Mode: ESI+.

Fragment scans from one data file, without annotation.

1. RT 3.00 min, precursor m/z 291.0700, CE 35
DOMINANT (above 30% of base peak): 168.102, 275.139
INTERMEDIATE (10-30%): 159.028, 162.050, 244.116, 245.129, 247.123, 263.007, 272.112, 272.960

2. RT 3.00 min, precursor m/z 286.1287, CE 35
DOMINANT (above 30% of base peak): 125.026, 208.022, 210.041, 210.054, 269.104
INTERMEDIATE (10-30%): 85.030, 226.031, 226.046, 228.051, 269.122

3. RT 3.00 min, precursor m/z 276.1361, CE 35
DOMINANT (above 30% of base peak): 100.112
MINOR (below 10%): 85.028, 101.115, 145.049, 184.052, 217.107, 220.073

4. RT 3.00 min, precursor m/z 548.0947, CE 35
DOMINANT (above 30% of base peak): 366.050, 372.063, 384.060
INTERMEDIATE (10-30%): 262.039, 278.034, 306.029, 382.022, 385.064
MINOR (below 10%): 324.039, 367.053

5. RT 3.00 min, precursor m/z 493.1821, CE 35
DOMINANT (above 30% of base peak): 166.086, 476.189
INTERMEDIATE (10-30%): 152.070, 317.049, 396.059
MINOR (below 10%): 167.089, 328.104, 358.112, 414.039, 470.891

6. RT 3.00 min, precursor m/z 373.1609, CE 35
DOMINANT (above 30% of base peak): 152.071
INTERMEDIATE (10-30%): 196.035, 197.038, 221.003, 222.007, 257.982, 311.070, 328.103
MINOR (below 10%): 144.066, 196.097

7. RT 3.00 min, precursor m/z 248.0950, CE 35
DOMINANT (above 30% of base peak): 231.042, 231.990
INTERMEDIATE (10-30%): 232.986
MINOR (below 10%): 118.080

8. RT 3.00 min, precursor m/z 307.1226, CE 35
DOMINANT (above 30% of base peak): 164.077
INTERMEDIATE (10-30%): 144.044
MINOR (below 10%): 122.074, 165.090, 244.146, 244.162, 263.033, 278.022, 279.027, 279.047

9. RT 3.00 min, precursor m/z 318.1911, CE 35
DOMINANT (above 30% of base peak): 93.072, 97.067, 115.078, 139.079, 261.122, 261.140
INTERMEDIATE (10-30%): 85.030, 144.105, 242.102, 242.118

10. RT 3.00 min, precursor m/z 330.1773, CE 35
DOMINANT (above 30% of base peak): 114.068, 227.053, 271.045
INTERMEDIATE (10-30%): 217.123, 227.039, 271.026, 289.056, 312.129
MINOR (below 10%): 284.132, 288.092

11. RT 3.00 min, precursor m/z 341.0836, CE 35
DOMINANT (above 30% of base peak): 197.046, 241.161, 279.071, 279.091, 305.049, 305.072, 323.023, 323.046, 323.059, 323.083

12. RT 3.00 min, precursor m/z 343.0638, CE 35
DOMINANT (above 30% of base peak): 167.032
INTERMEDIATE (10-30%): 170.042, 199.021, 215.016, 302.970, 320.981
MINOR (below 10%): 152.032, 166.086, 211.144, 263.956

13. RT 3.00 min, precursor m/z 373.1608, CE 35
DOMINANT (above 30% of base peak): 152.071, 196.035, 197.038, 221.003, 222.007, 242.077, 338.087
INTERMEDIATE (10-30%): 252.036, 257.982, 354.178

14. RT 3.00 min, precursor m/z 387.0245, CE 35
DOMINANT (above 30% of base peak): 318.049, 344.029, 361.057, 362.041
INTERMEDIATE (10-30%): 318.025, 336.061, 343.019, 343.046, 344.003, 361.029

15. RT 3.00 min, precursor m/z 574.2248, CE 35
DOMINANT (above 30% of base peak): 247.129
INTERMEDIATE (10-30%): 382.022
MINOR (below 10%): 245.150, 248.132, 384.060, 398.019, 476.138, 492.081, 494.087, 502.087

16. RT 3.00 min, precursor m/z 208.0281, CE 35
DOMINANT (above 30% of base peak): 208.028
MINOR (below 10%): 121.076, 125.023, 162.092, 166.032, 179.003, 190.018, 190.087, 192.066, 196.006

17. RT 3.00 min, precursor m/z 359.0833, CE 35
DOMINANT (above 30% of base peak): 341.073
INTERMEDIATE (10-30%): 183.051, 342.076
MINOR (below 10%): 152.070, 164.107, 182.117, 317.995, 328.102, 336.976, 340.137

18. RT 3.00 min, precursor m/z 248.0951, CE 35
DOMINANT (above 30% of base peak): 231.031
MINOR (below 10%): 232.000

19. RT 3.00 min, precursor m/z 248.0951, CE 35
DOMINANT (above 30% of base peak): 231.016
MINOR (below 10%): 231.953, 231.961

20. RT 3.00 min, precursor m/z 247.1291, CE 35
DOMINANT (above 30% of base peak): 230.095, 230.110
INTERMEDIATE (10-30%): 72.081, 119.092, 184.091, 184.102, 229.111, 229.126
MINOR (below 10%): 130.053, 231.113

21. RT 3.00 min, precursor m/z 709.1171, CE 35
DOMINANT (above 30% of base peak): 382.022, 533.085
INTERMEDIATE (10-30%): 224.001, 400.033, 534.088
MINOR (below 10%): 383.025, 532.081, 557.046, 558.050, 611.964

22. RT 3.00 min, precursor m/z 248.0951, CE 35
DOMINANT (above 30% of base peak): 231.036
MINOR (below 10%): 231.996

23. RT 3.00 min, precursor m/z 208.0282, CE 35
DOMINANT (above 30% of base peak): 121.079, 125.026, 166.037, 190.012, 190.023, 190.092, 192.060, 192.071
INTERMEDIATE (10-30%): 179.008, 190.081

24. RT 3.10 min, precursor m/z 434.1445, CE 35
DOMINANT (above 30% of base peak): 258.102
INTERMEDIATE (10-30%): 259.123, 417.014
MINOR (below 10%): 259.105, 270.152, 391.026, 391.058, 391.984, 392.017, 416.978

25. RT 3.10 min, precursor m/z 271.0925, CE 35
DOMINANT (above 30% of base peak): 138.974
MINOR (below 10%): 139.955

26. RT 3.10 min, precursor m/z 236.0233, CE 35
DOMINANT (above 30% of base peak): 84.961, 208.022, 208.035, 218.019, 218.075, 218.088
INTERMEDIATE (10-30%): 179.102, 179.112, 191.076, 191.087

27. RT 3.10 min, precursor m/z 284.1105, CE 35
DOMINANT (above 30% of base peak): 114.066, 154.068, 185.042
INTERMEDIATE (10-30%): 125.023, 133.086, 134.096, 135.100, 152.053, 223.049, 266.151

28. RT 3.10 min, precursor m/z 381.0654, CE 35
DOMINANT (above 30% of base peak): 205.033, 357.928
INTERMEDIATE (10-30%): 199.021, 224.000, 265.003, 285.990, 305.026, 338.953, 362.139, 381.065

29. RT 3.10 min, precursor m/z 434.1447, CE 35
DOMINANT (above 30% of base peak): 259.105, 259.123, 270.152, 391.026, 391.058, 417.014
INTERMEDIATE (10-30%): 261.151, 270.134, 409.070, 416.979

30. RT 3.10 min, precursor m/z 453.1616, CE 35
DOMINANT (above 30% of base peak): 277.116
MINOR (below 10%): 278.060

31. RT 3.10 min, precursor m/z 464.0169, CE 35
DOMINANT (above 30% of base peak): 287.985, 305.996
INTERMEDIATE (10-30%): 344.058, 366.049, 384.062
MINOR (below 10%): 299.985, 306.999, 317.996, 321.905, 446.006

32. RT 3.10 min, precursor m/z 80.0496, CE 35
DOMINANT (above 30% of base peak): 56.965, 59.002, 61.040, 68.008, 70.013, 77.013
MINOR (below 10%): 61.007, 74.975

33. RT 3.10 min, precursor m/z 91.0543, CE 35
DOMINANT (above 30% of base peak): 72.081, 72.937, 79.018
INTERMEDIATE (10-30%): 77.013
MINOR (below 10%): 61.040, 68.007, 70.012, 88.023

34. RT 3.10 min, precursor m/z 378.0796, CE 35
DOMINANT (above 30% of base peak): 202.047
MINOR (below 10%): 199.021, 201.074, 203.051, 263.008, 289.023, 298.011, 316.021, 336.976, 361.112

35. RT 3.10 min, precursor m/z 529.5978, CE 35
DOMINANT (above 30% of base peak): 366.050
INTERMEDIATE (10-30%): 380.027, 442.083
MINOR (below 10%): 222.005, 367.052, 383.030, 398.037

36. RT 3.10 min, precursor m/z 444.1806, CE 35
DOMINANT (above 30% of base peak): 368.046, 384.023, 402.033, 408.165, 426.176
INTERMEDIATE (10-30%): 152.071, 203.107, 221.117, 232.133, 385.024

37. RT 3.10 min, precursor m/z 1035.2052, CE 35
DOMINANT (above 30% of base peak): 532.077, 557.046, 708.110
INTERMEDIATE (10-30%): 381.014, 382.022, 533.081, 558.049, 709.115
MINOR (below 10%): 400.032

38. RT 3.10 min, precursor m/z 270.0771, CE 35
DOMINANT (above 30% of base peak): 193.047
INTERMEDIATE (10-30%): 225.019
MINOR (below 10%): 137.046, 194.051, 224.092, 251.102, 251.201, 252.066, 252.086, 253.051

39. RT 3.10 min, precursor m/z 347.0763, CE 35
DOMINANT (above 30% of base peak): 152.071
INTERMEDIATE (10-30%): 259.060
MINOR (below 10%): 110.060, 153.074, 250.055, 269.044, 304.049, 322.060, 330.029, 330.109

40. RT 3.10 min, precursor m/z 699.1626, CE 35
DOMINANT (above 30% of base peak): 372.067
INTERMEDIATE (10-30%): 522.109, 523.131
MINOR (below 10%): 365.109, 373.070, 503.124, 521.104, 535.224, 548.051, 679.156

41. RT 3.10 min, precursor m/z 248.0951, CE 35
DOMINANT (above 30% of base peak): 231.045, 231.049
MINOR (below 10%): 231.994

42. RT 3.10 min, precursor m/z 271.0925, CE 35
DOMINANT (above 30% of base peak): 139.012
MINOR (below 10%): 122.115

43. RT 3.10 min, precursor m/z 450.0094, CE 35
DOMINANT (above 30% of base peak): 352.042, 376.063
INTERMEDIATE (10-30%): 288.065
MINOR (below 10%): 181.061, 247.021, 274.091, 284.020, 322.053, 353.046, 432.989

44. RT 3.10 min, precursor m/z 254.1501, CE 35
DOMINANT (above 30% of base peak): 83.059, 110.099, 126.094, 130.089, 154.090, 166.138, 167.122, 172.102, 236.132, 236.147

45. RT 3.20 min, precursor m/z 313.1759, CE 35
DOMINANT (above 30% of base peak): 169.138
INTERMEDIATE (10-30%): 100.076
MINOR (below 10%): 170.141, 214.101, 214.114, 294.980, 295.001

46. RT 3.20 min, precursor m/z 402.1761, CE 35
DOMINANT (above 30% of base peak): 226.144
MINOR (below 10%): 152.071, 227.147, 288.203

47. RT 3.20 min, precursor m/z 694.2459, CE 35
DOMINANT (above 30% of base peak): 367.150, 518.116
INTERMEDIATE (10-30%): 368.153, 517.113
MINOR (below 10%): 229.097, 366.050, 367.053, 384.060, 385.064, 519.118

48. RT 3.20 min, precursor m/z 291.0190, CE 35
DOMINANT (above 30% of base peak): 134.060, 206.998, 225.008, 246.076, 262.039, 273.008
INTERMEDIATE (10-30%): 218.081, 231.076, 248.092, 272.124

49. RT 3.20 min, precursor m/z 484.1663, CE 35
DOMINANT (above 30% of base peak): 204.087, 404.027
INTERMEDIATE (10-30%): 186.076, 272.132, 302.971, 320.981, 336.976, 387.025, 404.885, 405.027

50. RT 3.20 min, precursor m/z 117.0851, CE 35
DOMINANT (above 30% of base peak): 89.018, 98.883
INTERMEDIATE (10-30%): 97.989

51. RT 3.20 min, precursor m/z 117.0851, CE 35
DOMINANT (above 30% of base peak): 89.022, 98.958
INTERMEDIATE (10-30%): 98.031

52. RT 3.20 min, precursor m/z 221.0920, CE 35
DOMINANT (above 30% of base peak): 175.009
MINOR (below 10%): 175.999, 203.054, 204.035

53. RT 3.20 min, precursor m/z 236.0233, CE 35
DOMINANT (above 30% of base peak): 134.060, 179.107, 208.028, 218.012, 218.081, 236.023
INTERMEDIATE (10-30%): 84.960, 190.087, 191.081, 226.039

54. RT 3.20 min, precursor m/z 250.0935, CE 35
DOMINANT (above 30% of base peak): 136.034
INTERMEDIATE (10-30%): 231.986

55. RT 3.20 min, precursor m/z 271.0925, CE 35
DOMINANT (above 30% of base peak): 139.024

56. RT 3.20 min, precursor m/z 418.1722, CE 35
DOMINANT (above 30% of base peak): 400.142, 401.179
INTERMEDIATE (10-30%): 401.146, 402.129
MINOR (below 10%): 156.079, 245.083, 287.096, 303.154, 367.021, 384.118

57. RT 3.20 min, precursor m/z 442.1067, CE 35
DOMINANT (above 30% of base peak): 267.066, 281.082, 286.060, 286.081, 327.065, 424.075, 424.112, 424.198
INTERMEDIATE (10-30%): 156.029, 424.992

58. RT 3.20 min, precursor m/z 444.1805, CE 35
DOMINANT (above 30% of base peak): 384.023, 402.033
INTERMEDIATE (10-30%): 152.070, 269.059, 278.948, 346.037, 364.047, 364.924, 368.046, 385.024

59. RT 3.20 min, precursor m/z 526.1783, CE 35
DOMINANT (above 30% of base peak): 152.071, 171.088, 199.083
INTERMEDIATE (10-30%): 156.064, 298.053, 328.103, 368.083, 374.996, 382.022, 436.056

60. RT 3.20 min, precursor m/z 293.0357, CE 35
DOMINANT (above 30% of base peak): 213.079
MINOR (below 10%): 144.081, 214.082

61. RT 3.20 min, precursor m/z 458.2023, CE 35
DOMINANT (above 30% of base peak): 282.170, 440.191, 441.046
INTERMEDIATE (10-30%): 152.071, 203.107, 246.149, 345.084, 440.052
MINOR (below 10%): 282.134, 441.321

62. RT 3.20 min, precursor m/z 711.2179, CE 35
DOMINANT (above 30% of base peak): 323.106, 384.023, 384.122, 402.033, 535.086
INTERMEDIATE (10-30%): 367.096, 534.088, 536.088
MINOR (below 10%): 340.132, 385.125

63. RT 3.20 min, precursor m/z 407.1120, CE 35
DOMINANT (above 30% of base peak): 347.079
INTERMEDIATE (10-30%): 107.049, 171.047, 231.084, 364.063
MINOR (below 10%): 274.965, 283.081, 308.993, 347.030, 348.083

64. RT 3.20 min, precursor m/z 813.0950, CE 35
DOMINANT (above 30% of base peak): 485.999, 715.126
INTERMEDIATE (10-30%): 716.130
MINOR (below 10%): 309.967, 327.977, 487.002, 637.050

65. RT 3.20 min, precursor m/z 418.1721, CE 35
DOMINANT (above 30% of base peak): 400.142
MINOR (below 10%): 156.079, 225.089, 235.088, 253.083, 253.100, 303.132, 303.154, 401.133, 401.179

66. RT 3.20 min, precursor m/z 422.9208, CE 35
DOMINANT (above 30% of base peak): 189.038, 274.881
INTERMEDIATE (10-30%): 247.108, 256.870, 323.983, 324.951, 325.998, 342.962, 405.150, 405.184

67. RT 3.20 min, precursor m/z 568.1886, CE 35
DOMINANT (above 30% of base peak): 241.093, 392.022
INTERMEDIATE (10-30%): 224.067, 242.077
MINOR (below 10%): 242.097, 301.972, 375.973, 393.023, 393.096, 418.019

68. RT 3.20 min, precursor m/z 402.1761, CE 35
DOMINANT (above 30% of base peak): 226.144
MINOR (below 10%): 152.071, 227.147

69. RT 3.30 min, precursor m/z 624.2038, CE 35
DOMINANT (above 30% of base peak): 297.108
INTERMEDIATE (10-30%): 251.102
MINOR (below 10%): 297.077, 298.112, 384.060, 448.006, 542.082, 544.088, 548.479, 548.982

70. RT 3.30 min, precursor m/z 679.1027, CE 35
DOMINANT (above 30% of base peak): 359.012, 503.043, 535.083
INTERMEDIATE (10-30%): 299.016, 377.052, 391.032, 445.046, 504.094, 517.022, 517.071

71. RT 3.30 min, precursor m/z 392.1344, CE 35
DOMINANT (above 30% of base peak): 216.102
INTERMEDIATE (10-30%): 121.065, 152.071, 241.967, 368.083, 369.086, 370.081
MINOR (below 10%): 217.107, 277.094, 372.067

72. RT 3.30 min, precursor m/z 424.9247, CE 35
DOMINANT (above 30% of base peak): 326.957, 344.968
INTERMEDIATE (10-30%): 189.038, 277.089, 278.093, 306.002, 325.999, 364.063, 408.054
MINOR (below 10%): 407.195

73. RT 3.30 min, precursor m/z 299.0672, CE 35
DOMINANT (above 30% of base peak): 186.019
MINOR (below 10%): 136.037, 187.023

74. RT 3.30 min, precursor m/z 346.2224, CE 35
DOMINANT (above 30% of base peak): 121.103, 139.114
INTERMEDIATE (10-30%): 155.109, 167.110, 239.134, 251.134, 269.127
MINOR (below 10%): 239.118, 251.118, 270.149

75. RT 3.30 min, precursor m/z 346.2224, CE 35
DOMINANT (above 30% of base peak): 121.103, 139.114, 269.146
INTERMEDIATE (10-30%): 167.110, 239.134, 251.134
MINOR (below 10%): 155.109, 239.118, 251.118, 270.149

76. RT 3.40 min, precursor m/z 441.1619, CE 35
DOMINANT (above 30% of base peak): 269.026, 285.069, 291.019, 322.039, 381.014, 382.022
INTERMEDIATE (10-30%): 320.149, 342.925, 361.960, 424.087

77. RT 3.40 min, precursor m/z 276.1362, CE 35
DOMINANT (above 30% of base peak): 100.112
INTERMEDIATE (10-30%): 216.123
MINOR (below 10%): 101.115, 217.126, 220.073, 235.033, 258.061, 258.098

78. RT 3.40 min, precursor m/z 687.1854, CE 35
DOMINANT (above 30% of base peak): 521.158
INTERMEDIATE (10-30%): 356.102, 522.161
MINOR (below 10%): 190.045, 356.073, 522.110, 539.911, 539.964

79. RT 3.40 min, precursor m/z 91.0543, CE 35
DOMINANT (above 30% of base peak): 72.937, 77.013, 79.018
MINOR (below 10%): 51.038, 54.948, 56.965, 65.010, 72.081, 91.054

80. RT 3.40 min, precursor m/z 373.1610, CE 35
DOMINANT (above 30% of base peak): 152.071, 196.035, 196.097, 197.038, 221.003, 329.068
INTERMEDIATE (10-30%): 144.066, 198.076, 222.007, 257.982

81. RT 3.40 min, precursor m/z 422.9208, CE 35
DOMINANT (above 30% of base peak): 189.038, 277.089
INTERMEDIATE (10-30%): 274.881
MINOR (below 10%): 256.871, 287.073, 292.892, 324.951, 325.998, 358.209, 405.150

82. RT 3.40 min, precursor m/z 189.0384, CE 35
DOMINANT (above 30% of base peak): 110.060, 125.047, 126.055, 129.102, 143.118, 144.012, 146.060, 148.043, 170.081, 172.097

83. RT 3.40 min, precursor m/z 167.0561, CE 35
DOMINANT (above 30% of base peak): 120.083
INTERMEDIATE (10-30%): 121.087, 124.053, 128.040, 142.065
MINOR (below 10%): 81.035, 110.027, 111.040, 128.053, 154.029

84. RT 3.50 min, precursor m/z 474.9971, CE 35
DOMINANT (above 30% of base peak): 377.029
INTERMEDIATE (10-30%): 281.088, 316.985, 323.970, 377.964, 378.030, 395.039
MINOR (below 10%): 298.177, 360.945, 395.905

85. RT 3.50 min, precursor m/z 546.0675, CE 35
DOMINANT (above 30% of base peak): 377.029, 447.890
INTERMEDIATE (10-30%): 378.033, 395.040
MINOR (below 10%): 307.065, 343.063, 448.890, 527.911, 528.915, 529.374

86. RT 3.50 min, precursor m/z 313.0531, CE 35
DOMINANT (above 30% of base peak): 137.024, 199.015, 199.027
INTERMEDIATE (10-30%): 195.118, 215.016, 215.029, 295.057, 295.080
MINOR (below 10%): 195.107, 233.040

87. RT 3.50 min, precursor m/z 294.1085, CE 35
DOMINANT (above 30% of base peak): 114.066
MINOR (below 10%): 115.070

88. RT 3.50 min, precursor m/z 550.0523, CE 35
DOMINANT (above 30% of base peak): 308.993, 398.988
INTERMEDIATE (10-30%): 291.019, 381.013, 382.022
MINOR (below 10%): 224.001, 374.017, 375.027, 384.022, 399.991

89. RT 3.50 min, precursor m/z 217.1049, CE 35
DOMINANT (above 30% of base peak): 85.030, 112.078, 136.079, 198.118, 199.102, 199.114
INTERMEDIATE (10-30%): 115.041, 116.073, 198.107, 199.066

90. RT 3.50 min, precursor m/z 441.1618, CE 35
DOMINANT (above 30% of base peak): 291.019, 381.014, 382.022
INTERMEDIATE (10-30%): 265.003, 366.049, 400.032
MINOR (below 10%): 266.175, 285.069, 292.022, 315.180

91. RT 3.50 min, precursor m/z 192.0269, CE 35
DOMINANT (above 30% of base peak): 136.079, 162.059, 164.075, 174.096
INTERMEDIATE (10-30%): 120.084, 134.063, 145.105, 146.031, 150.059, 168.987

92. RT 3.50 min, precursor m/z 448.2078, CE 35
DOMINANT (above 30% of base peak): 403.164
MINOR (below 10%): 166.137, 227.123, 403.191

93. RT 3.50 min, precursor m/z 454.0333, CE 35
DOMINANT (above 30% of base peak): 356.065
INTERMEDIATE (10-30%): 284.995, 357.068
MINOR (below 10%): 278.139, 290.146, 303.005, 316.129, 335.969, 338.182, 373.923

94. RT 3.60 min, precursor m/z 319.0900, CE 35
DOMINANT (above 30% of base peak): 156.031, 302.052
INTERMEDIATE (10-30%): 205.060, 205.072, 274.059, 274.078, 292.082, 292.103, 301.091, 301.112

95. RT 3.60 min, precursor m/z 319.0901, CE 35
DOMINANT (above 30% of base peak): 204.057, 302.052
INTERMEDIATE (10-30%): 156.031
MINOR (below 10%): 205.073, 274.059, 274.078, 292.082, 292.103, 301.092, 302.074

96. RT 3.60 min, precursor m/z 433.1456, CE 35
DOMINANT (above 30% of base peak): 257.113, 258.097, 416.118
INTERMEDIATE (10-30%): 284.995, 334.971, 353.066, 417.123
MINOR (below 10%): 258.115, 283.140, 374.075

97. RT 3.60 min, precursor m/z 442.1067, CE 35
DOMINANT (above 30% of base peak): 267.066, 286.081, 327.065, 327.090, 382.067, 382.099, 383.056, 400.110, 424.075, 424.112

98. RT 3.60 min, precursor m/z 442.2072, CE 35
DOMINANT (above 30% of base peak): 267.186, 285.057, 285.077, 424.212
INTERMEDIATE (10-30%): 248.171, 267.167, 309.056, 309.079, 425.177, 425.216

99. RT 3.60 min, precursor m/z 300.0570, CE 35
DOMINANT (above 30% of base peak): 162.022
INTERMEDIATE (10-30%): 151.087, 283.129
MINOR (below 10%): 125.023, 126.055, 152.070, 163.026, 169.097, 282.061, 284.113

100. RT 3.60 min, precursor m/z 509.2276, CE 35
DOMINANT (above 30% of base peak): 473.709, 474.210, 500.222
INTERMEDIATE (10-30%): 203.102, 456.706, 474.711, 500.723
MINOR (below 10%): 447.701, 454.884, 464.704

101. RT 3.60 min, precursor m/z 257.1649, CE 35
DOMINANT (above 30% of base peak): 182.096
INTERMEDIATE (10-30%): 183.100
MINOR (below 10%): 214.964, 232.975, 240.036

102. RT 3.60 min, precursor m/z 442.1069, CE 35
DOMINANT (above 30% of base peak): 285.057, 327.090
INTERMEDIATE (10-30%): 286.081, 309.079, 327.065, 424.112
MINOR (below 10%): 267.066, 310.082, 382.099, 424.075

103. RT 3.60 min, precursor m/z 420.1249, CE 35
DOMINANT (above 30% of base peak): 287.075
INTERMEDIATE (10-30%): 130.052, 158.048, 259.099, 288.099, 384.117, 402.095
MINOR (below 10%): 259.082, 366.106, 384.085

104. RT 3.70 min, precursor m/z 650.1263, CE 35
DOMINANT (above 30% of base peak): 278.034, 306.029, 366.050, 384.060, 439.040, 463.041
INTERMEDIATE (10-30%): 304.049, 411.046, 500.072, 518.083

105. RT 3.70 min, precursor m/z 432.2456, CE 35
DOMINANT (above 30% of base peak): 283.140, 301.151, 317.218, 335.055, 353.065, 414.234
INTERMEDIATE (10-30%): 257.113, 270.069, 313.082, 318.106

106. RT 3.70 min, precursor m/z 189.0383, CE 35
DOMINANT (above 30% of base peak): 147.055, 170.081
INTERMEDIATE (10-30%): 81.034, 96.044, 128.071, 129.102, 144.102, 160.076, 170.997, 171.113

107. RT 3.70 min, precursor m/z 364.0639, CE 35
DOMINANT (above 30% of base peak): 188.032
MINOR (below 10%): 188.069, 189.035, 199.021, 243.043, 275.015, 289.031, 318.058, 322.026, 340.881

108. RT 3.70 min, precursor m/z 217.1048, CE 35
DOMINANT (above 30% of base peak): 136.076, 199.108
INTERMEDIATE (10-30%): 112.076, 129.102, 137.079, 157.097, 171.113, 172.061, 175.054, 198.113

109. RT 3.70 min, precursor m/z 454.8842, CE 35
DOMINANT (above 30% of base peak): 296.958, 339.977, 375.047, 400.866, 401.200
INTERMEDIATE (10-30%): 278.948, 316.129, 339.202, 357.988, 394.862

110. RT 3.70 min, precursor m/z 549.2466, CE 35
DOMINANT (above 30% of base peak): 229.109, 229.124, 400.205, 483.692, 484.193, 484.238, 513.700, 513.749, 514.251, 540.264

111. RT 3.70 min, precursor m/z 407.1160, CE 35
DOMINANT (above 30% of base peak): 231.075
MINOR (below 10%): 232.093, 361.086, 364.075

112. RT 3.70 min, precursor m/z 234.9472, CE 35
DOMINANT (above 30% of base peak): 113.964, 193.921, 211.931
INTERMEDIATE (10-30%): 154.990, 179.107
MINOR (below 10%): 191.903, 207.032, 216.087, 216.123, 217.097

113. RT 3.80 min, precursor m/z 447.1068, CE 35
DOMINANT (above 30% of base peak): 271.082
INTERMEDIATE (10-30%): 140.019
MINOR (below 10%): 182.031

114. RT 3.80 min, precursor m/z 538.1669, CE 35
DOMINANT (above 30% of base peak): 211.071, 352.063, 520.116
INTERMEDIATE (10-30%): 165.066, 409.084, 521.120
MINOR (below 10%): 223.020, 475.095, 492.121, 502.105

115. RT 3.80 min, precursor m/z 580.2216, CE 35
DOMINANT (above 30% of base peak): 434.163
INTERMEDIATE (10-30%): 435.167, 493.060
MINOR (below 10%): 309.022, 310.025, 327.032, 328.035, 491.044, 492.054, 494.054

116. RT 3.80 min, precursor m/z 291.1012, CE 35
DOMINANT (above 30% of base peak): 116.071
INTERMEDIATE (10-30%): 134.060, 136.076, 206.998, 225.008, 273.008, 274.092
MINOR (below 10%): 176.038, 246.076, 273.054

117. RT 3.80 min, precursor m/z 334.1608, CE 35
DOMINANT (above 30% of base peak): 201.128, 229.109, 229.124, 316.137, 316.160
INTERMEDIATE (10-30%): 201.116
MINOR (below 10%): 254.955, 316.111, 316.816, 317.163

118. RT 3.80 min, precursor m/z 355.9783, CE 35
DOMINANT (above 30% of base peak): 214.026, 258.018, 265.971, 283.983, 294.040, 337.978
INTERMEDIATE (10-30%): 214.013, 265.953, 294.020, 337.951
